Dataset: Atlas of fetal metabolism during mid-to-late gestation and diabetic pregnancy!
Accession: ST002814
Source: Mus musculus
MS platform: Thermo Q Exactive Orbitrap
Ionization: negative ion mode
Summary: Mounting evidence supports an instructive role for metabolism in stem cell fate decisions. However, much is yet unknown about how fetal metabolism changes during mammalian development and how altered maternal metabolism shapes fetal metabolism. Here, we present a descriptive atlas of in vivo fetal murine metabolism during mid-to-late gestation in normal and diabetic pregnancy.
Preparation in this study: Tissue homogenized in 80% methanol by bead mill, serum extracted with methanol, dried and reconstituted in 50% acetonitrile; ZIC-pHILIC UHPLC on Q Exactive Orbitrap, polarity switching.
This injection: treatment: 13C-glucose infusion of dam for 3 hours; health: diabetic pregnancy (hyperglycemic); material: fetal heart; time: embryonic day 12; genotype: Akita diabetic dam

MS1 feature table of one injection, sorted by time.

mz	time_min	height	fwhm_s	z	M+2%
184.951	7.44	3.0e4	234	-	-
202.071	7.44	2.9e4	16	-	-
667.116	7.44	2.7e4	19	-	-
73.567	7.44	2.6e4	22	-	-
341.148	7.44	2.6e4	19	-	-
242.008	7.44	2.2e4	16	-	-
294.094	7.49	1.7e5	16	-	-
241.011	7.49	1.4e5	28	-	-
113.034	7.49	1.4e5	28	-	-
165.011	7.49	1.3e5	25	-	-
391.101	7.49	8.6e4	22	-	-
145.066	7.49	8.3e4	19	-	-
236.076	7.49	7.9e4	25	-	-
162.956	7.49	7.3e4	793	-	-
793.168	7.49	6.8e4	16	-	-
526.117	7.49	6.8e4	16	-	-
193.034	7.49	6.8e4	37	-	-
165.024	7.49	6.7e4	22	-	-
317.128	7.49	6.2e4	19	-	-
167.064	7.49	5.8e4	37	-	-
110.007	7.49	5.4e4	22	-	-
291.085	7.49	5.4e4	19	-	-
145.065	7.49	4.9e4	16	-	-
162.047	7.49	4.8e4	47	-	-
279.076	7.49	4.7e4	25	-	-
253.056	7.49	4.6e4	25	-	-
596.082	7.49	4.6e4	19	-	-
417.186	7.49	4.6e4	31	-	-
376.100	7.49	4.4e4	25	-	-
359.118	7.49	4.2e4	25	-	-
165.030	7.49	4.1e4	13	-	-
232.024	7.49	3.7e4	50	-	-
121.013	7.49	3.1e4	28	-	-
377.102	7.49	2.8e4	13	-	-
187.013	7.49	2.6e4	37	-	-
243.086	7.49	2.6e4	40	-	-
255.008	7.54	1.2e5	16	-	-
292.058	7.54	1.1e5	19	-	-
321.129	7.54	1.0e5	19	-	-
365.134	7.54	7.7e4	22	-	-
